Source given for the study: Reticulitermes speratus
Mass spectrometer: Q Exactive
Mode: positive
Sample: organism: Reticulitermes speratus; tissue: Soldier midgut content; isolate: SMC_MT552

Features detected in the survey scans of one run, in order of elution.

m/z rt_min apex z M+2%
790.560 35.16 6.1e5 1 -
848.556 35.16 1.9e5 1 -
540.536 35.16 1.6e5 1 -
732.554 35.20 2.0e5 1 -
577.520 35.20 1.4e5 - -
718.539 35.24 1.1e7 1 10
740.521 35.24 2.0e6 1 13
756.495 35.24 1.5e6 1 15
778.478 35.24 3.0e5 1 -
762.503 35.24 2.6e5 - -
802.490 35.24 1.9e5 1 -
728.560 35.30 9.5e5 1 12
745.621 35.30 6.3e5 1 14
733.622 35.30 1.4e5 - -
774.602 35.34 5.3e6 1 12
796.584 35.34 2.4e5 - -
772.585 35.34 2.1e5 1 -
750.543 35.34 1.9e5 1 -
609.453 35.37 9.5e5 1 -
587.471 35.41 6.0e6 1 6
625.427 35.41 1.6e6 1 13
812.617 35.41 1.0e6 1 18
685.436 35.45 1.5e6 1 10
708.512 35.45 1.2e6 1 12
327.008 35.45 3.1e5 1 -
419.316 35.45 2.3e5 - -
759.626 35.45 1.6e5 1 -
726.462 35.45 1.4e5 - -
680.481 35.49 2.5e7 1 12
663.454 35.49 2.0e7 1 12
701.410 35.49 5.9e6 1 15
723.512 35.49 1.2e6 1 15
1488.103 35.49 9.8e5 1 46
603.535 35.49 9.1e5 1 -
844.479 35.49 6.7e5 1 31
744.625 35.49 4.6e5 - -
758.570 35.49 4.2e5 1 -
866.462 35.49 3.3e5 1 36
800.475 35.49 3.2e5 1 44
744.611 35.49 2.8e5 - -
1526.055 35.49 2.6e5 1 43
435.176 35.49 2.5e5 1 -
1154.783 35.49 1.9e5 1 -
694.497 35.49 1.9e5 - -
1510.582 35.49 1.9e5 2 -
607.392 35.49 1.9e5 - -
511.830 35.49 1.4e5 - -
695.501 35.49 1.4e5 - -
1146.792 35.49 1.4e5 - -
1143.287 35.49 1.3e5 - -
744.555 35.52 6.6e7 1 12
782.510 35.52 8.5e6 1 16
766.536 35.52 7.7e6 1 -
828.508 35.52 7.1e5 1 12
788.517 35.52 6.0e5 1 -
763.527 35.52 5.3e5 2 -
1510.084 35.52 4.5e5 1 47
540.535 35.52 3.1e5 1 -
843.476 35.52 2.9e5 - -
603.510 35.52 2.5e5 - -
1135.806 35.52 2.4e5 - -
850.490 35.52 2.4e5 1 -
452.203 35.52 2.1e5 1 -
769.545 35.52 1.9e5 - -
857.524 35.52 1.7e5 - -
882.436 35.52 1.6e5 - -
1518.572 35.52 1.5e5 - -
578.491 35.52 1.3e5 - -
804.493 35.56 7.4e5 1 20
473.132 35.56 5.3e5 - -
820.466 35.56 2.5e5 1 29
537.536 35.63 4.6e5 1 -
582.546 35.63 2.3e5 1 -
620.502 35.63 1.4e5 1 -
768.553 35.67 2.0e6 1 -
790.532 35.67 2.6e5 - -
806.510 35.67 2.3e5 1 20
552.535 35.67 1.8e5 1 -
567.418 35.75 2.1e6 1 9
529.461 35.75 1.6e6 1 7
551.444 35.75 9.5e5 1 7
528.454 35.75 7.4e5 - -
546.489 35.78 1.3e6 1 9
757.622 35.82 1.1e6 1 13
796.583 35.82 2.3e5 1 -
732.555 35.85 9.6e5 1 12
515.413 35.85 1.7e5 1 -
537.395 35.85 1.6e5 1 -
532.440 35.88 9.6e5 1 5
553.369 35.88 3.5e5 1 -
754.536 35.88 1.9e5 1 -
770.570 35.91 2.7e5 1 -
800.617 35.98 4.1e5 1 17
746.606 36.02 4.5e5 1 14
582.546 36.02 1.6e5 1 -
684.204 36.05 2.2e6 1 51
634.541 36.08 8.3e5 1 10
655.470 36.08 6.2e5 1 14
639.496 36.08 2.0e5 1 -
546.524 36.14 2.3e5 1 -
546.489 36.21 5.1e5 1 -
567.418 36.21 4.0e5 1 8
551.444 36.21 2.3e5 1 -
529.461 36.21 1.7e5 1 -
528.454 36.21 1.6e5 - -
732.555 36.28 1.7e6 1 11
754.537 36.28 3.3e5 1 11
770.511 36.28 2.3e5 1 15
702.544 36.35 6.3e5 1 -
724.526 36.35 1.4e5 1 -
605.455 36.41 1.9e5 - -
796.622 36.44 7.4e5 1 -
584.525 36.44 1.7e5 1 -
758.570 36.49 3.2e5 1 -
762.601 36.52 1.1e6 1 12
579.439 36.52 1.9e5 1 -
704.559 36.52 1.5e5 1 -
558.510 36.52 1.4e5 1 -
728.560 36.59 1.1e6 1 -
750.541 36.59 2.3e5 1 -
766.515 36.59 1.7e5 1 -
759.638 36.62 4.3e5 1 12
770.571 36.62 1.8e5 1 -
752.560 36.68 1.0e6 1 -
772.622 36.68 9.1e5 1 12
774.541 36.68 2.2e5 1 18
566.551 36.68 1.9e5 1 -
790.516 36.68 1.5e5 1 -
922.683 36.72 1.3e5 1 -
589.481 36.76 3.0e5 1 -
630.509 36.76 1.5e5 1 -
788.617 36.79 3.1e7 1 14
810.599 36.79 1.7e6 1 11
826.573 36.79 1.5e6 1 19
605.455 36.79 8.0e5 1 8
584.525 36.79 7.9e5 1 9
731.578 36.79 2.6e5 1 -
624.237 36.79 1.9e5 1 30
878.587 36.79 1.8e5 1 20
872.572 36.79 1.7e5 1 -
910.526 36.79 1.5e5 1 -
799.607 36.79 1.5e5 2 -
947.592 36.79 1.3e5 1 -
581.433 36.86 4.9e5 1 10
543.477 36.86 3.6e5 1 -
560.504 36.86 3.2e5 1 -
542.470 36.86 2.0e5 - -
565.459 36.86 1.9e5 1 -
728.560 36.90 3.6e6 1 -
750.542 36.90 7.2e5 1 -
766.515 36.90 5.3e5 1 -
814.634 36.90 3.1e5 1 -
573.901 36.90 2.8e5 - -
788.499 36.90 1.3e5 1 -
754.575 36.97 3.1e6 1 13
776.558 36.97 6.4e5 1 14
792.531 36.97 4.2e5 1 23
776.616 37.08 4.1e5 1 14
634.541 37.08 1.9e5 1 -
853.379 37.08 1.7e5 1 -
768.527 37.14 5.6e5 - -
566.551 37.14 3.9e5 1 6
774.539 37.14 2.0e5 1 -
716.560 37.14 1.9e5 1 19
790.511 37.14 1.6e5 - -
730.575 37.18 5.4e6 1 11
752.557 37.18 9.6e5 1 -
604.507 37.18 1.9e5 - -
760.586 37.21 1.8e5 1 -
593.455 37.21 1.3e5 1 -
746.570 37.25 1.5e7 1 12
768.554 37.25 2.2e6 1 13
784.526 37.25 2.1e6 1 16
806.509 37.25 4.0e5 1 16
790.534 37.25 3.1e5 1 -
830.524 37.25 2.4e5 1 15
605.551 37.25 1.5e5 1 -
822.481 37.25 1.4e5 1 -
852.506 37.25 1.3e5 1 -
868.479 37.25 1.3e5 1 34
660.557 37.29 8.8e5 1 10
681.486 37.29 6.8e5 1 10
665.512 37.29 1.8e5 1 -
846.495 37.29 1.5e5 1 46
610.541 37.33 1.7e6 1 8
631.470 37.33 1.5e6 1 12
615.496 37.33 5.1e5 1 10
802.633 37.33 4.1e5 - -
772.586 37.36 2.5e5 1 -
619.470 37.40 3.6e5 1 11
598.541 37.43 4.5e5 1 9
603.496 37.43 1.9e5 - -
636.557 37.56 5.7e6 1 10
657.486 37.56 3.8e6 1 13
641.512 37.56 1.5e6 1 9
758.223 37.66 1.1e6 1 57
573.900 37.72 2.1e5 1 -
802.633 37.75 3.8e5 1 -
598.541 37.75 1.7e5 - -
565.567 37.78 8.1e5 1 9
